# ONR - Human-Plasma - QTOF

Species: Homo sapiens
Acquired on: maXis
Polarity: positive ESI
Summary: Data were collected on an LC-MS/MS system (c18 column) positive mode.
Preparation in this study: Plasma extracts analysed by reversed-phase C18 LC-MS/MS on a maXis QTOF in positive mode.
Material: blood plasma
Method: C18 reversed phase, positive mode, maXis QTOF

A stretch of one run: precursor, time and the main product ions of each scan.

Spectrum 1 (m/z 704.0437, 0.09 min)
602.029 434, 644.010 9999,
645.013 1391

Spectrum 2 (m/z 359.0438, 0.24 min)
112.897 389, 126.975 611,
132.004 2778, 134.019 269,
138.053 368, 146.020 1380,
160.034 447, 175.045 531,
178.009 379, 189.063 552,
199.991 3996, 203.076 405,
204.026 3332, 226.007 1130,
228.022 286, 241.018 271,
243.033 1073, 255.033 2710,
257.050 1894, 269.049 9999,
270.050 933, 271.059 542,
283.028 579, 287.061 602,
301.039 4072, 302.043 615,
315.053 775, 359.044 6479

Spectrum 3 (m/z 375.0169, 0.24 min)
80.949 1819, 82.947 721,
112.896 2392, 114.893 1087,
164.935 666, 196.878 912,
198.010 431, 205.974 956,
215.965 475, 216.889 497,
219.999 497, 225.056 1081,
239.039 573, 243.066 1355,
261.049 426, 269.046 655,
271.009 573, 283.024 1474,
285.024 4440, 286.021 426,
287.023 628, 287.057 1108,
303.031 650, 305.067 486,
317.009 535, 329.002 437,
331.049 923, 375.017 9999

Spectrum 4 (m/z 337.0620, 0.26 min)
103.984 298, 132.004 5126,
134.019 285, 138.053 1296,
146.019 3278, 160.035 876,
164.029 414, 175.046 2239,
178.009 2973, 182.043 551,
189.061 656, 190.009 330,
191.077 377, 203.044 312,
203.078 3405, 204.025 7333,
205.028 372, 217.057 967,
221.051 1189, 221.088 671,
233.052 2065, 235.067 953,
247.066 964, 261.046 1517,
279.057 7289, 280.060 543,
293.075 325, 337.062 9999

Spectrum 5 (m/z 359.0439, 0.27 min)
126.974 756, 132.004 2754,
134.020 226, 138.051 347,
146.020 950, 160.034 624,
161.037 231, 175.045 862,
178.010 527, 189.062 644,
199.991 3884, 200.997 215,
201.062 210, 204.025 2607,
226.009 592, 241.019 272,
243.032 565, 255.035 1817,
257.049 2146, 269.049 9999,
270.051 1070, 271.063 470,
283.029 262, 287.058 409,
301.039 3281, 302.043 409,
315.058 566, 359.044 5571

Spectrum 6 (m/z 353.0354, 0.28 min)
96.958 766, 112.896 317,
121.988 191, 132.069 222,
147.979 305, 154.024 171,
161.991 508, 165.980 685,
167.996 193, 183.990 303,
191.019 384, 193.981 638,
219.055 743, 219.998 2047,
222.002 182, 233.027 263,
235.038 171, 247.037 177,
249.018 380, 263.040 611,
265.049 557, 281.044 236,
291.027 310, 293.011 225,
295.030 2293, 309.041 659,
353.035 9999

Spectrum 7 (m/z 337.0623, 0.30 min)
103.986 435, 132.004 4057,
134.017 652, 138.053 875,
146.020 2915, 160.038 589,
164.030 499, 169.032 517,
175.046 1092, 178.009 2171,
182.043 979, 203.077 4274,
204.025 4958, 204.086 399,
213.043 730, 217.054 947,
221.047 975, 231.059 2362,
233.052 1351, 235.065 594,
243.059 607, 247.070 1323,
261.045 2044, 271.050 861,
279.057 4697, 289.061 2492,
317.057 1922, 337.062 9999

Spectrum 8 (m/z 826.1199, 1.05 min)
159.091 282, 188.070 3593,
189.074 829, 205.097 914,
206.100 260, 227.080 298,
249.061 446, 622.029 9999,
623.030 1454, 644.011 258

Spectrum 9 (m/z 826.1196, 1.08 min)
188.071 2859, 189.078 300,
205.099 936, 249.059 514,
250.069 261, 622.030 9999,
623.034 1672, 624.034 356,
644.018 227

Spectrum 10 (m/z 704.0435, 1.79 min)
602.048 480, 644.010 9999,
645.015 1434, 646.027 504

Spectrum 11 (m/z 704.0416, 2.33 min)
226.951 513, 644.008 9999,
645.016 1350

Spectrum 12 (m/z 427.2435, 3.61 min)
69.045 473, 133.100 357,
135.120 585, 262.149 325,
263.177 1699, 427.244 9999

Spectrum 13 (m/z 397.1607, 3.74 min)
361.184 625, 362.184 81,
397.160 9999

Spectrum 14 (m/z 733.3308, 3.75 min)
157.062 1492, 159.075 1077,
175.072 2486, 175.119 1852,
185.056 3208, 187.072 4274,
203.069 1943, 242.078 5947,
244.093 2737, 260.089 3064,
284.088 1732, 341.113 1082,
359.119 1669, 361.135 1924,
371.119 1193, 389.130 2627,
428.137 1366, 445.251 6718,
446.145 1077, 446.252 1188,
561.179 1727, 574.291 6596,
575.297 1361, 632.307 1255,
645.330 9999, 646.332 3713,
708.244 1222, 733.334 1760

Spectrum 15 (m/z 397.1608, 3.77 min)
183.103 67, 361.185 1000,
362.187 137, 397.160 9999

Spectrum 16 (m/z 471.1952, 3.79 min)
114.068 61, 183.098 52,
285.132 54, 361.182 57,
435.221 829, 436.226 146,
437.224 60, 471.197 9999

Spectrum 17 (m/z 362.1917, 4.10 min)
188.915 3125, 218.161 4082,
362.194 9999

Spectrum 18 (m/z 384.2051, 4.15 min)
89.060 770, 133.088 582,
381.698 732, 384.205 9999

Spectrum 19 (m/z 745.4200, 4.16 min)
129.052 308, 644.009 126,
745.418 9999

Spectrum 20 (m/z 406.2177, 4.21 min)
89.060 436, 133.084 424,
246.186 933, 406.216 9999

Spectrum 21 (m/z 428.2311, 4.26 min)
89.060 184, 133.086 276,
403.209 216, 425.226 333,
425.726 189, 426.227 298,
428.231 9999

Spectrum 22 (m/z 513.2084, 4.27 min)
469.154 416, 477.227 689,
510.214 342, 513.208 9999

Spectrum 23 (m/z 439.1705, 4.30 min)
89.062 981, 276.193 616,
403.192 698, 436.270 718,
439.171 9999

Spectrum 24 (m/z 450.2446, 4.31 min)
133.090 226, 166.088 197,
177.111 135, 207.055 142,
284.144 128, 417.205 182,
436.275 182, 447.241 428,
447.737 328, 450.243 9999

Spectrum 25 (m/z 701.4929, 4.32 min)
644.008 1680, 699.347 192,
701.494 9999

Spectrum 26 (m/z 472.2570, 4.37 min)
133.086 217, 193.083 132,
205.086 169, 290.209 240,
469.246 328, 469.749 240,
472.256 9999

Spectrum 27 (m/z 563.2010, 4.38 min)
183.100 61, 289.120 66,
345.197 115, 346.192 68,
491.253 103, 527.223 734,
528.227 226, 529.222 356,
530.220 97, 561.278 58,
563.199 9999

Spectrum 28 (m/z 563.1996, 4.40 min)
183.101 104, 255.946 89,
351.119 105, 389.232 173,
491.250 278, 527.223 1175,
528.229 246, 529.221 332,
530.226 110, 560.281 110,
563.199 9999

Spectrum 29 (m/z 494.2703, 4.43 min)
320.130 295, 332.221 367,
453.187 452, 455.185 597,
456.189 295, 491.160 9999,
492.163 3088, 492.296 502,
492.344 275, 494.270 5161

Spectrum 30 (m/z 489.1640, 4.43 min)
89.062 83, 99.085 53,
183.099 78, 213.111 61,
277.080 64, 277.198 66,
345.198 54, 417.211 138,
418.210 72, 423.167 52,
453.187 1162, 454.190 221,
455.182 249, 456.195 69,
487.253 106, 489.163 9999

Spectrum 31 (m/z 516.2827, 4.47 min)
89.060 266, 133.087 195,
144.079 201, 333.061 180,
513.265 226, 514.279 159,
516.283 9999

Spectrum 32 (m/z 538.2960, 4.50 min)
133.086 254, 135.081 254,
140.069 138, 142.939 366,
144.078 263, 173.097 150,
177.112 155, 209.115 269,
337.100 159, 535.286 184,
535.787 263, 536.292 153,
538.296 9999

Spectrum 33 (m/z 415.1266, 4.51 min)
140.068 187, 379.149 922,
380.155 210, 381.145 324,
415.126 9999

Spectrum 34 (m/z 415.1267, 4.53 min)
209.114 376, 252.992 381,
379.154 451, 415.124 9999

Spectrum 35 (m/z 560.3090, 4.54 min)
89.059 150, 133.087 108,
177.108 115, 387.213 209,
557.300 250, 558.308 114,
560.310 9999

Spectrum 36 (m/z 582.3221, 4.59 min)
581.338 366, 582.320 9999

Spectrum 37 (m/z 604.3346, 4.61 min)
89.060 379, 90.979 243,
133.087 291, 601.319 226,
601.843 184, 602.276 260,
602.323 277, 604.337 9999

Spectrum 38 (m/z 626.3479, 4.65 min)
133.085 211, 394.976 363,
413.977 255, 455.990 240,
456.986 218, 476.998 301,
478.988 389, 541.006 1146,
542.012 359, 559.018 483,
623.032 9999, 624.032 2910,
626.348 4541

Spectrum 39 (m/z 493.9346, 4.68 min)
89.061 562, 133.087 685,
315.236 451, 346.243 843,
364.257 480, 491.250 756,
492.296 9999

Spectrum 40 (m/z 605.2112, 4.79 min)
262.922 237, 299.137 193,
569.237 819, 570.242 366,
571.227 500, 605.212 9999

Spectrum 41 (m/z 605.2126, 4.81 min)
158.964 272, 412.182 236,
415.147 245, 437.122 340,
479.128 272, 533.258 287,
569.230 940, 571.225 248,
581.990 275, 582.331 748,
582.655 420, 582.991 248,
605.211 9999

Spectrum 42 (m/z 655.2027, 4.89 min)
619.228 417, 621.222 444,
622.220 462, 655.204 9999

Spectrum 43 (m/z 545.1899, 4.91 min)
327.179 225, 509.217 1366,
510.220 243, 511.209 313,
545.191 9999

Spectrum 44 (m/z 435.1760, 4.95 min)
290.212 596, 399.201 771,
418.265 369, 435.177 9999

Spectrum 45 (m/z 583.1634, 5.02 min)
545.188 943, 546.190 339,
547.188 842, 548.182 261,
581.167 9999, 583.163 9877

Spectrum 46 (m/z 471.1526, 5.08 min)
142.938 335, 164.920 575,
258.171 143, 290.211 171,
399.199 311, 435.175 1429,
436.182 249, 437.172 337,
471.153 9999

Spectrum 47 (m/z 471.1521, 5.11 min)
435.176 1125, 469.204 550,
471.153 9999

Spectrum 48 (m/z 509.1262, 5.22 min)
162.019 291, 445.154 388,
471.155 701, 473.158 451,
506.313 362, 507.130 9975,
509.126 9999

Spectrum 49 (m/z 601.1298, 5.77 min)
563.155 1020, 565.156 917,
566.157 435, 598.280 553,
599.131 7070, 601.129 9999

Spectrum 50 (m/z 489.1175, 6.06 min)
273.185 489, 453.144 438,
455.139 535, 486.313 1428,
487.309 857, 489.117 9999

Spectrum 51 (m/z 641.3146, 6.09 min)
569.264 315, 641.312 9999
